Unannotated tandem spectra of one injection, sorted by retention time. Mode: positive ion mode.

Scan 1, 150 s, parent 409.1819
x = [349.1818, 350.1855, 407.1883, 409.1851]
rel = [139, 20, 999, 188]

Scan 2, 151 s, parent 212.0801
x = [86.0981, 139.0534, 140.0526, 145.0149, 147.0350, 148.0551, 156.1177, 161.0662, 175.1235, 183.0153, 183.0766, 196.1219, 203.0740, 212.0804]
rel = [65, 130, 63, 58, 110, 74, 70, 240, 74, 70, 333, 60, 60, 999]

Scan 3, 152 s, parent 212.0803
x = [121.0103, 123.1037, 126.0500, 149.0459, 149.0612, 161.0628, 166.0370, 167.0718, 183.0781, 187.0288, 189.0783, 197.0401, 203.0705, 212.0789]
rel = [85, 120, 151, 97, 91, 270, 88, 83, 236, 125, 117, 91, 88, 999]

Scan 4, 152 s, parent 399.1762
x = [87.0438, 89.0616, 103.0370, 133.0866, 134.0976, 147.0648, 177.1117, 191.0891, 235.1113, 295.1581, 339.1465, 355.1878, 385.2060, 397.1673]
rel = [238, 183, 650, 415, 126, 134, 130, 96, 133, 210, 180, 79, 999, 100]

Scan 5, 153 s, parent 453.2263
x = [173.1160, 187.0459, 203.0996, 224.0917, 242.0903, 283.0779, 306.0752, 335.1659, 435.2254, 436.2205, 444.2318, 446.6831, 451.2162, 453.2289]
rel = [109, 96, 122, 98, 91, 100, 98, 196, 331, 209, 109, 111, 187, 999]

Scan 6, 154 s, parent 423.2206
x = [123.0918, 155.1050, 184.1212, 232.0103, 241.0692, 264.1338, 295.1346, 308.1171, 317.1498, 363.1632, 391.1900, 402.6747, 421.1683, 423.2201]
rel = [66, 66, 59, 56, 71, 67, 81, 78, 57, 161, 172, 77, 999, 839]

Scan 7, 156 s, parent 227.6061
x = [108.0441, 139.0532, 143.0027, 145.0183, 148.0544, 161.0652, 163.0273, 174.0702, 180.0985, 183.0777, 189.0434, 205.0911, 207.0538, 208.0966]
rel = [68, 221, 81, 276, 69, 480, 273, 62, 194, 950, 366, 999, 404, 199]

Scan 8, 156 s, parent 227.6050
x = [89.0600, 118.9991, 139.0518, 142.9998, 145.0171, 161.0642, 163.0267, 180.1053, 183.0780, 189.0441, 205.0366, 205.0906, 207.0536, 208.0986]
rel = [56, 68, 89, 76, 125, 421, 249, 134, 427, 223, 54, 999, 484, 99]

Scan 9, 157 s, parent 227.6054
x = [139.0498, 145.0153, 148.0580, 161.0631, 163.0276, 174.0731, 180.1002, 181.0235, 183.0781, 189.0434, 196.0861, 205.0896, 206.0923, 207.0512]
rel = [109, 493, 77, 517, 369, 140, 166, 66, 489, 310, 177, 999, 159, 289]

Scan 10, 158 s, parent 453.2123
x = [393.2093, 394.2156, 451.2148, 453.2152]
rel = [125, 25, 999, 86]

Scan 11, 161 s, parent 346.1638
x = [120.0835, 134.0470, 164.1050, 187.1414, 216.0742, 247.0663, 267.0792, 293.1626, 328.1443, 335.1359, 338.1628, 338.8425, 344.1430, 346.1643]
rel = [175, 130, 120, 289, 185, 152, 172, 130, 130, 123, 130, 140, 126, 999]

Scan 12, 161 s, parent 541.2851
x = [120.0792, 194.0784, 200.1374, 203.1010, 204.0989, 228.1341, 251.0818, 341.2208, 497.2267, 498.2261, 523.2761, 539.2166, 539.2683, 541.2795]
rel = [122, 96, 190, 297, 129, 113, 106, 172, 335, 105, 194, 110, 120, 999]

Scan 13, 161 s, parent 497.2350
x = [161.1079, 196.1007, 393.2189, 451.2230, 495.2408, 495.2997, 497.2345]
rel = [16, 18, 18, 33, 813, 19, 999]

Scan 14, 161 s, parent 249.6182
x = [117.0398, 139.0504, 145.0184, 161.0646, 163.0264, 174.0711, 183.0791, 189.0441, 196.0859, 205.0894, 207.0532, 218.0997, 227.1032, 233.0683]
rel = [85, 167, 260, 316, 172, 141, 147, 176, 119, 472, 378, 132, 999, 479]

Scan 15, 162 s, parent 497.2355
x = [495.2412, 497.2350]
rel = [954, 999]

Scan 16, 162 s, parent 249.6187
x = [126.0425, 139.0509, 145.0154, 161.0635, 163.0288, 183.0769, 189.0433, 196.0864, 205.0900, 207.0539, 215.0544, 225.0622, 227.1040, 233.0683]
rel = [95, 156, 285, 327, 272, 431, 324, 125, 397, 367, 68, 73, 999, 319]

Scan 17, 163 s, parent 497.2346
x = [437.2367, 438.2364, 495.2416, 497.2379]
rel = [91, 22, 999, 233]

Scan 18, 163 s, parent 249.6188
x = [89.0594, 126.0432, 139.0519, 145.0155, 161.0645, 163.0282, 181.0389, 183.0779, 189.0431, 205.0909, 207.0524, 227.1035, 228.1094, 233.0712]
rel = [61, 64, 115, 146, 270, 157, 84, 172, 252, 253, 344, 999, 67, 311]

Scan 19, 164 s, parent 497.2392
x = [437.2369, 438.2368, 495.2414, 497.2403]
rel = [109, 28, 999, 93]

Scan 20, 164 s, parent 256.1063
x = [89.0576, 139.0502, 146.0408, 152.0594, 155.0465, 158.9740, 159.0449, 174.0725, 203.0728, 214.1261, 227.1021, 248.0443, 251.0515, 256.1077]
rel = [117, 193, 178, 119, 236, 164, 114, 117, 125, 132, 313, 135, 122, 999]

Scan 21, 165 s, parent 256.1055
x = [114.0911, 118.9831, 133.0102, 139.0547, 148.0045, 155.0631, 159.0932, 168.1550, 185.0862, 200.0712, 205.0918, 225.0903, 228.1383, 256.1086]
rel = [78, 99, 116, 134, 89, 86, 104, 109, 86, 81, 89, 86, 94, 999]

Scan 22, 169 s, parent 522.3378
x = [87.0434, 89.0592, 133.0851, 134.0890, 177.1115, 221.1377, 265.1644, 309.1893, 459.2784, 503.3061, 504.3087, 505.3112, 520.3330, 522.3375]
rel = [33, 500, 473, 34, 198, 60, 43, 31, 33, 999, 230, 59, 954, 60]

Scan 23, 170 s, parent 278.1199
x = [116.0627, 133.0979, 145.0611, 159.0438, 163.0752, 183.0762, 203.0792, 205.0911, 207.0526, 227.1036, 249.1149, 262.1936, 265.0863, 278.1234]
rel = [105, 105, 101, 144, 130, 238, 98, 112, 101, 153, 183, 91, 96, 999]

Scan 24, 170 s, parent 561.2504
x = [93.0811, 119.0857, 120.0778, 126.0899, 233.0753, 289.0480, 317.0545, 403.0889, 498.5004, 503.2967, 542.2296, 551.6311, 558.2444, 561.2532]
rel = [69, 66, 90, 57, 71, 68, 57, 136, 80, 76, 62, 60, 90, 999]

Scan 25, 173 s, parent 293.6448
x = [89.0594, 145.0161, 161.0648, 163.0281, 183.0771, 189.0436, 196.0865, 207.0520, 227.1053, 233.0688, 249.1175, 251.0790, 271.1304, 277.0951]
rel = [188, 186, 221, 268, 195, 397, 163, 312, 144, 453, 281, 583, 999, 449]

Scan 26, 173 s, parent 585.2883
x = [293.1460, 407.1847, 583.2940, 585.2877]
rel = [31, 22, 995, 999]

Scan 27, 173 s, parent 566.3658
x = [89.0592, 133.0850, 177.1112, 221.1378, 265.1628, 309.1894, 547.3324, 548.3365, 549.3394, 564.3593, 566.3651]
rel = [247, 270, 145, 43, 30, 24, 680, 164, 40, 999, 55]

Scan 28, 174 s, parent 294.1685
x = [84.0823, 102.0904, 144.0771, 145.0175, 163.0267, 189.0433, 196.0859, 207.0536, 227.0997, 233.0691, 251.0791, 271.1329, 277.0964, 294.1676]
rel = [207, 327, 226, 337, 386, 381, 423, 450, 244, 537, 423, 999, 460, 992]

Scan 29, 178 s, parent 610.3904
x = [87.0435, 89.0594, 133.0850, 134.0884, 177.1113, 221.1376, 591.3587, 592.3618, 593.3664, 608.3852, 610.3912]
rel = [26, 298, 295, 21, 115, 35, 447, 122, 31, 999, 67]

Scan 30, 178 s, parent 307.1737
x = [89.0596, 100.0742, 133.0866, 136.0742, 144.0839, 166.0885, 180.1002, 188.1009, 191.0742, 221.1363, 261.0995, 283.1591, 287.1478, 307.1739]
rel = [999, 225, 163, 142, 151, 537, 157, 194, 216, 222, 200, 157, 176, 460]

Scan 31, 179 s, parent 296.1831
x = [80.0536, 87.0445, 89.0595, 90.0653, 102.0673, 111.0737, 119.9232, 133.0849, 146.0928, 155.0982, 168.1035, 177.1103, 278.1813, 293.1800]
rel = [94, 125, 826, 98, 276, 84, 89, 999, 158, 125, 105, 254, 78, 89]

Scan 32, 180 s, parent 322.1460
x = [121.1012, 136.0742, 138.0355, 161.0634, 164.0739, 168.0509, 182.0784, 196.0929, 204.0670, 240.1167, 305.1116, 320.1792, 320.2156, 322.1462]
rel = [76, 97, 118, 85, 185, 92, 76, 192, 102, 132, 79, 93, 100, 999]

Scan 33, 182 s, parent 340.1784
x = [89.0586, 130.0865, 144.0772, 163.0309, 166.0863, 212.1262, 221.1376, 277.0947, 316.1665, 329.6891, 337.6754, 338.1708, 338.6778, 340.1787]
rel = [40, 9, 20, 9, 11, 11, 11, 10, 12, 19, 18, 86, 15, 999]

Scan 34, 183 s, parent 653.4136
x = [87.0444, 89.0593, 131.0703, 133.0850, 134.0874, 175.0949, 177.1116, 221.1363, 265.1624, 309.1919, 635.3845, 636.3882, 637.3947, 653.4158]
rel = [66, 553, 43, 619, 44, 42, 248, 60, 37, 39, 897, 246, 54, 999]

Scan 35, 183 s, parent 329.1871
x = [80.0538, 89.0578, 133.0843, 134.0890, 144.0790, 166.0889, 177.1047, 188.0996, 189.0986, 210.1156, 225.1199, 232.1270, 249.0885, 258.0431]
rel = [120, 999, 531, 86, 307, 722, 181, 120, 77, 138, 61, 64, 83, 80]

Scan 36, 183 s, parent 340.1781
x = [89.0589, 126.0939, 133.0857, 144.0786, 166.0860, 182.0797, 210.7566, 309.3551, 329.6936, 337.1652, 337.6777, 338.1740, 338.6677, 340.1784]
rel = [16, 16, 18, 20, 15, 31, 18, 15, 15, 18, 20, 23, 21, 999]

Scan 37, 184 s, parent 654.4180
x = [87.0433, 89.0592, 131.0687, 133.0848, 134.0898, 177.1106, 221.1353, 635.3856, 636.3854, 637.3845, 652.4109, 654.4160]
rel = [24, 300, 21, 242, 23, 96, 24, 294, 99, 42, 999, 72]

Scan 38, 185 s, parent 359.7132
x = [89.0586, 133.0846, 144.0766, 166.0891, 177.1112, 188.1028, 207.0491, 210.1159, 232.1300, 233.0707, 337.1700, 337.6653, 351.2005, 351.7007]
rel = [999, 601, 277, 433, 448, 435, 148, 320, 240, 125, 170, 112, 361, 113]

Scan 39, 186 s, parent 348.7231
x = [80.0547, 87.0452, 89.0591, 102.0670, 124.0811, 133.0850, 155.0999, 166.0889, 177.1117, 199.1267, 221.1364, 243.1515, 340.2059, 347.1827]
rel = [105, 86, 999, 182, 209, 897, 291, 174, 622, 117, 266, 116, 110, 130]

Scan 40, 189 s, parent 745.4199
x = [89.0596, 133.0849, 724.4366, 725.4489, 741.4659, 742.4667, 743.4719, 745.4202]
rel = [14, 16, 11, 12, 46, 39, 10, 999]

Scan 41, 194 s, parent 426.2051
x = [89.0590, 133.0867, 144.0771, 166.0897, 177.1102, 180.1015, 181.1065, 188.1048, 210.1163, 232.1307, 254.1406, 305.1835, 417.2442, 417.7441]
rel = [271, 223, 130, 121, 112, 999, 116, 88, 116, 65, 98, 226, 96, 91]

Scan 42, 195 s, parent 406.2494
x = [80.0538, 89.0591, 102.0671, 111.0714, 124.0790, 131.0705, 133.0849, 146.0939, 155.0993, 177.1119, 199.1235, 221.1375, 243.1538, 265.1673]
rel = [73, 933, 157, 66, 170, 51, 999, 110, 311, 551, 184, 148, 62, 50]

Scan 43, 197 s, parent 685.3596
x = [90.0623, 168.1027, 251.0384, 305.1757, 334.1659, 362.1783, 525.7477, 682.2274, 682.2818, 682.3660, 683.2509, 683.2998, 683.3706, 685.3609]
rel = [53, 53, 43, 47, 39, 57, 43, 42, 58, 53, 41, 67, 76, 999]

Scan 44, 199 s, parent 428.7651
x = [80.0543, 87.0427, 89.0590, 102.0672, 111.0717, 117.0890, 124.0782, 133.0849, 134.0906, 155.0980, 177.1117, 199.1240, 221.1383, 265.1667]
rel = [117, 84, 999, 127, 59, 123, 63, 815, 73, 330, 580, 103, 329, 58]

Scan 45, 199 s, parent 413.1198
x = [80.8827, 103.0375, 120.0777, 133.0846, 146.0948, 155.0908, 174.0713, 180.1035, 205.1498, 221.1354, 393.2688, 403.0919, 411.2087, 413.1212]
rel = [40, 38, 29, 128, 43, 53, 30, 85, 38, 40, 33, 30, 87, 999]

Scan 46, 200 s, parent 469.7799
x = [89.0588, 133.0862, 144.0768, 166.0901, 177.1115, 188.1019, 199.1246, 210.1164, 232.1298, 243.1540, 276.1526, 450.2707, 461.2658, 461.7719]
rel = [999, 913, 190, 405, 445, 228, 147, 194, 244, 138, 159, 313, 577, 224]

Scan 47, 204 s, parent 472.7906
x = [80.0531, 89.0591, 102.0685, 111.0748, 124.0787, 133.0847, 146.0934, 155.0993, 177.1107, 199.1222, 221.1385, 243.1536, 347.1736, 447.0943]
rel = [117, 999, 105, 83, 266, 980, 106, 311, 617, 219, 237, 101, 115, 121]

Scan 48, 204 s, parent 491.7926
x = [89.0591, 124.0802, 133.0851, 166.0891, 177.1112, 188.1012, 210.1126, 221.1360, 232.1300, 305.1608, 480.8019, 481.8058, 483.2802, 483.7866]
rel = [999, 147, 677, 285, 330, 147, 162, 216, 121, 130, 167, 118, 351, 319]

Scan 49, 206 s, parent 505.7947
x = [89.0591, 102.0681, 124.0799, 133.0861, 144.0751, 155.0983, 166.0903, 177.1129, 180.0993, 188.1051, 189.0552, 199.1257, 210.1160, 221.1368]
rel = [999, 115, 93, 987, 151, 105, 279, 440, 118, 167, 95, 366, 126, 228]

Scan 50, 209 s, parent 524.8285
x = [89.0590, 124.0794, 133.0861, 155.0976, 166.0894, 177.1110, 188.1047, 199.1263, 221.1379, 243.1525, 309.1912, 516.3149, 523.2738, 524.8296]
rel = [706, 144, 999, 132, 190, 615, 162, 262, 399, 204, 112, 119, 372, 116]

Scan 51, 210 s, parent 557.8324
x = [89.0593, 133.0862, 144.0770, 177.1109, 188.1025, 210.1179, 221.1376, 254.1409, 546.8430, 549.3219, 549.8281, 555.3544, 555.8558, 557.8344]
rel = [964, 999, 316, 534, 322, 328, 245, 302, 440, 566, 351, 234, 231, 781]

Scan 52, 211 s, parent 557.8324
x = [89.0597, 133.0846, 134.0906, 166.0884, 177.1101, 188.1036, 210.1173, 221.1392, 546.8442, 547.3537, 549.3205, 549.8211, 555.3526, 557.8271]
rel = [801, 999, 142, 248, 445, 334, 166, 171, 357, 187, 621, 288, 166, 441]

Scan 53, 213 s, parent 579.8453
x = [89.0595, 133.0847, 177.1107, 210.1142, 221.1378, 265.1636, 568.8522, 569.3586, 571.3334, 571.8347, 572.3348, 577.3677, 577.8702, 579.8456]
rel = [589, 814, 529, 221, 171, 159, 375, 235, 641, 316, 200, 229, 169, 999]

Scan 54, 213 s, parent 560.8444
x = [80.0541, 89.0597, 102.0675, 124.0801, 133.0849, 155.0996, 164.1058, 177.1119, 180.0999, 193.0501, 199.1235, 221.1375, 265.1627, 559.3013]
rel = [142, 911, 148, 168, 999, 307, 108, 874, 105, 107, 178, 369, 189, 107]

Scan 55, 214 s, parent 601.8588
x = [89.0589, 133.0848, 144.0773, 177.1115, 221.1379, 254.1400, 590.8690, 591.3688, 593.3468, 593.8466, 594.3434, 599.3813, 599.8862, 601.8578]
rel = [617, 533, 122, 434, 166, 123, 438, 172, 459, 401, 101, 272, 267, 999]

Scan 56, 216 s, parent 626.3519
x = [89.0594, 133.0848, 177.1100, 188.1045, 232.1295, 254.1420, 541.0076, 615.3547, 615.8632, 623.0316, 623.8727, 624.0381, 624.3743, 626.3521]
rel = [92, 113, 82, 74, 119, 77, 91, 109, 93, 999, 397, 289, 350, 697]

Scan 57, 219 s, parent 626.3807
x = [89.0582, 133.0859, 177.1118, 199.1254, 221.1396, 243.1521, 265.1684, 344.1738, 468.2476, 593.3372, 622.0301, 623.0328, 623.8712, 624.0355]
rel = [190, 363, 337, 128, 121, 70, 73, 134, 115, 128, 96, 999, 89, 252]

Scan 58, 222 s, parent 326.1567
x = [115.0507, 126.0907, 180.0995, 201.0692, 201.2273, 202.0769, 204.0938, 223.0852, 225.1400, 237.0137, 279.1676, 289.1282, 289.1808, 326.1574]
rel = [309, 336, 318, 327, 318, 500, 509, 481, 518, 300, 300, 436, 636, 999]

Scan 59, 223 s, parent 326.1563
x = [83.0868, 149.0906, 180.1018, 187.1101, 188.9905, 193.0856, 268.0739, 271.0576, 275.8938, 293.1701, 299.0777, 307.2562, 317.0981, 326.1595]
rel = [399, 197, 173, 183, 197, 173, 163, 207, 163, 211, 192, 207, 173, 999]

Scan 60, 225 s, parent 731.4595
x = [87.0451, 89.0600, 99.0420, 133.0849, 166.0915, 177.1102, 345.1822, 401.1404, 430.3348, 483.4884, 633.3104, 723.4531, 725.4331, 731.4654]
rel = [147, 699, 130, 400, 150, 170, 160, 245, 125, 122, 160, 217, 250, 999]

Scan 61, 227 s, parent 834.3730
x = [120.0803, 131.0825, 167.1118, 168.1048, 180.1008, 181.1052, 305.1840, 306.1908, 530.1964, 531.1953, 532.1959, 532.2230, 595.3501, 834.3686]
rel = [33, 25, 21, 22, 999, 84, 150, 24, 152, 40, 22, 26, 20, 115]

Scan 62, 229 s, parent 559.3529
x = [89.0596, 125.0946, 133.0864, 197.1156, 215.1272, 216.1306, 259.1552, 303.1784, 347.2054, 523.3111, 524.3140, 541.3260, 542.3236, 559.3514]
rel = [106, 57, 57, 44, 999, 119, 131, 102, 33, 174, 59, 152, 69, 170]

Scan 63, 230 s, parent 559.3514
x = [89.0597, 133.0868, 177.1083, 197.1181, 215.1273, 216.1313, 259.1557, 303.1778, 391.2302, 523.3090, 541.3206, 542.3251, 557.3109, 559.3497]
rel = [133, 91, 82, 54, 999, 129, 79, 123, 52, 167, 157, 84, 131, 179]

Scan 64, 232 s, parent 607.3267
x = [89.0583, 164.0683, 180.1014, 181.1036, 216.1296, 301.1532, 303.1703, 304.1775, 317.1554, 329.1815, 419.2255, 482.2355, 604.3802, 607.3311]
rel = [15, 14, 197, 17, 20, 14, 167, 25, 14, 47, 17, 19, 27, 999]

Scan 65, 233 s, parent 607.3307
x = [124.0792, 133.0832, 177.1083, 180.1011, 181.1070, 216.1347, 301.1562, 303.1707, 305.1812, 329.1866, 482.2379, 604.3809, 605.3289, 607.3317]
rel = [15, 16, 16, 148, 15, 17, 15, 117, 20, 23, 14, 33, 15, 999]

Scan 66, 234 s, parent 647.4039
x = [89.0593, 133.0851, 197.1162, 215.1272, 216.1311, 241.1434, 259.1539, 303.1776, 347.2049, 611.3662, 612.3729, 629.3743, 630.3843, 647.4022]
rel = [131, 108, 49, 999, 120, 70, 247, 165, 56, 110, 42, 139, 63, 232]

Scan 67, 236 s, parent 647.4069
x = [89.0580, 133.0863, 177.1126, 197.1183, 215.1279, 216.1310, 259.1557, 303.1790, 519.2513, 611.3644, 629.3718, 630.3755, 645.3739, 647.4011]
rel = [74, 78, 61, 91, 999, 112, 170, 209, 60, 100, 159, 52, 51, 254]

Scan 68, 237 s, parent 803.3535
x = [81.0338, 180.1015, 285.1580, 306.1293, 345.1772, 386.0841, 470.2617, 471.2661, 511.1737, 593.3215, 595.3483, 596.3552, 597.3549, 800.4625]
rel = [108, 231, 73, 64, 422, 133, 342, 67, 146, 92, 999, 424, 78, 69]

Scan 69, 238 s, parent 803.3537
x = [81.0346, 169.0850, 180.1022, 306.1313, 345.1780, 346.1959, 386.0870, 432.2338, 470.2658, 471.2710, 595.3486, 596.3532, 597.3505, 703.8492]
rel = [83, 67, 102, 134, 320, 66, 120, 54, 377, 129, 999, 271, 55, 57]

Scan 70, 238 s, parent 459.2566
x = [102.0661, 177.1241, 179.0995, 180.1022, 268.1979, 287.1740, 297.1113, 304.1139, 311.1392, 321.6931, 343.0850, 438.9939, 456.2551, 459.2563]
rel = [51, 51, 51, 121, 57, 51, 59, 51, 67, 57, 53, 51, 60, 999]

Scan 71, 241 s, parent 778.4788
x = [89.0584, 133.0842, 155.0669, 197.1164, 215.1266, 216.1338, 259.1549, 303.1802, 304.1873, 347.2040, 391.2325, 743.4457, 761.4534, 778.4836]
rel = [59, 128, 53, 42, 712, 100, 139, 182, 34, 52, 34, 31, 76, 999]

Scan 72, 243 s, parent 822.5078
x = [89.0603, 133.0833, 180.0952, 197.1185, 215.1270, 216.1313, 259.1528, 285.1708, 303.1783, 347.2050, 391.2315, 421.2027, 425.2421, 822.5083]
rel = [73, 203, 76, 127, 941, 192, 175, 63, 320, 89, 63, 61, 66, 999]

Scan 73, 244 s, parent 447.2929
x = [84.0803, 149.1304, 151.1122, 193.0474, 403.1422, 427.2532, 427.7435, 428.3162, 429.3138, 430.3331, 431.3328, 445.1555, 445.2408, 447.2919]
rel = [27, 26, 23, 27, 24, 23, 29, 54, 34, 115, 64, 34, 26, 999]

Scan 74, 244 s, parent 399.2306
x = [107.0485, 168.1002, 176.1445, 272.1247, 273.9782, 275.1743, 276.1882, 293.1865, 294.2032, 339.7038, 365.1425, 388.7077, 397.2078, 397.3053]
rel = [331, 999, 95, 120, 95, 86, 86, 882, 88, 88, 115, 92, 104, 104]

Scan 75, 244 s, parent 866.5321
x = [97.0587, 133.0875, 155.0645, 173.1310, 181.1016, 205.1124, 215.1271, 216.1349, 303.1764, 335.1170, 347.2063, 471.2715, 518.7576, 866.5369]
rel = [82, 80, 60, 65, 57, 67, 999, 69, 169, 57, 119, 58, 69, 530]

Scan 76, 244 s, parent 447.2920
x = [179.0856, 193.0505, 215.1216, 252.0826, 273.2177, 317.1859, 341.2496, 426.1937, 427.2489, 427.7461, 428.3126, 430.3350, 431.3348, 447.2928]
rel = [48, 50, 52, 47, 47, 43, 44, 43, 79, 89, 57, 183, 44, 999]

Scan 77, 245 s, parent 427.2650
x = [121.0753, 137.0567, 168.1008, 174.0699, 175.1072, 175.1317, 192.0976, 215.1246, 233.0717, 306.1137, 365.1545, 425.1751, 425.2364, 427.2664]
rel = [205, 65, 59, 65, 59, 67, 66, 132, 66, 69, 96, 313, 65, 999]

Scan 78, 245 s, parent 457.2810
x = [76.8815, 123.0901, 153.0928, 162.0972, 165.1015, 166.1052, 180.1012, 181.1025, 215.1260, 305.1888, 339.1912, 446.7853, 454.3235, 455.2301]
rel = [98, 204, 106, 100, 999, 233, 964, 193, 405, 340, 135, 110, 100, 177]

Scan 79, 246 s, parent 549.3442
x = [177.1152, 199.1302, 200.1322, 228.1540, 239.1520, 243.1555, 299.1757, 300.1815, 301.1823, 424.2628, 425.2653, 426.2763, 547.3102, 549.3434]
rel = [45, 428, 52, 50, 59, 50, 347, 473, 75, 72, 107, 60, 999, 436]

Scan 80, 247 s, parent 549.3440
x = [143.1074, 177.1154, 199.1313, 225.1339, 227.1527, 241.1725, 285.1529, 299.1406, 299.1764, 300.1814, 301.1857, 424.2608, 547.3118, 549.3427]
rel = [86, 136, 638, 69, 79, 90, 73, 76, 658, 999, 202, 133, 813, 939]

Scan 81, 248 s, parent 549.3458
x = [133.0853, 180.0984, 199.1315, 200.1364, 225.1347, 299.1750, 300.1836, 301.1883, 424.2572, 425.2668, 546.3354, 547.3152, 547.3573, 549.3475]
rel = [86, 66, 543, 109, 89, 664, 867, 72, 68, 326, 66, 185, 103, 999]

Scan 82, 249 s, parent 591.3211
x = [133.0856, 177.1119, 199.1318, 200.1356, 299.1388, 300.1423, 345.1813, 464.2133, 465.2239, 466.2341, 467.2371, 470.2658, 589.3093, 591.3268]
rel = [109, 71, 148, 79, 333, 93, 95, 120, 86, 527, 163, 152, 129, 999]

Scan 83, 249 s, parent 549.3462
x = [164.0721, 180.1042, 199.1327, 225.1377, 257.1263, 271.1376, 299.1735, 300.1822, 301.1889, 425.2737, 426.2773, 547.2847, 547.3384, 549.3424]
rel = [107, 96, 260, 106, 81, 86, 794, 999, 280, 143, 79, 139, 153, 773]

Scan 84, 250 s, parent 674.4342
x = [133.0843, 177.1094, 199.1320, 257.1310, 265.1648, 287.1447, 400.2267, 466.2418, 619.2079, 619.3730, 627.3483, 639.4052, 671.3524, 674.4359]
rel = [93, 132, 866, 89, 115, 97, 86, 88, 102, 89, 114, 151, 86, 999]

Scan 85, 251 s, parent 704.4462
x = [107.0476, 120.0785, 147.0773, 211.1303, 217.1291, 229.1445, 273.1665, 275.1803, 335.1981, 512.5152, 669.4112, 687.4139, 702.3494, 704.4402]
rel = [138, 164, 129, 132, 141, 999, 135, 164, 144, 173, 211, 144, 155, 472]

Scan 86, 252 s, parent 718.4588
x = [89.0586, 125.0606, 191.0721, 199.1322, 200.1346, 229.1376, 305.2002, 489.1740, 534.3110, 551.0216, 633.6492, 644.3858, 697.0511, 718.4590]
rel = [115, 125, 96, 999, 107, 100, 81, 74, 72, 77, 70, 81, 95, 547]

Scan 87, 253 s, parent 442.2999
x = [133.0830, 143.1053, 144.1107, 251.0506, 253.8435, 268.1182, 317.1595, 319.2368, 381.6670, 425.2758, 426.2700, 427.2939, 439.2112, 442.2960]
rel = [52, 999, 40, 43, 37, 40, 39, 38, 39, 309, 65, 40, 48, 169]

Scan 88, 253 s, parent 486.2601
x = [143.1074, 229.1282, 263.0762, 285.1199, 294.1849, 301.1598, 329.1455, 330.1604, 345.1461, 346.1500, 361.1713, 472.3398, 484.2974, 486.2602]
rel = [171, 103, 96, 132, 80, 78, 116, 107, 196, 85, 201, 183, 116, 999]

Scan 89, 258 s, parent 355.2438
x = [79.0575, 133.1073, 150.1010, 168.0640, 189.0989, 201.0657, 239.0597, 242.0977, 251.1787, 309.1357, 310.1519, 338.1589, 353.1661, 355.2434]
rel = [65, 76, 56, 46, 49, 60, 47, 55, 52, 47, 60, 52, 83, 999]

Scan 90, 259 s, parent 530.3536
x = [131.0729, 133.0880, 143.1066, 144.0770, 144.1109, 146.0943, 177.1116, 181.1013, 243.0829, 251.1834, 358.7208, 465.2737, 513.3302, 530.3547]
rel = [67, 49, 999, 49, 140, 74, 78, 50, 55, 52, 49, 54, 169, 504]

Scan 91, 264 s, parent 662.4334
x = [89.0599, 133.0866, 141.0567, 142.9777, 143.1054, 177.1109, 201.1175, 428.2635, 585.1693, 617.2887, 645.4067, 646.4065, 660.3702, 662.4350]
rel = [144, 136, 48, 52, 999, 53, 53, 77, 51, 55, 223, 74, 80, 692]

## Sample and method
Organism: Homo sapiens
Acquired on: maXis impact HD
This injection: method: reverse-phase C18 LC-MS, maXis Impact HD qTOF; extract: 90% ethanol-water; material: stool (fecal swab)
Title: American Gut Phase 1 - Metabolomics
Keywords: human, stool, fecal, metabolome
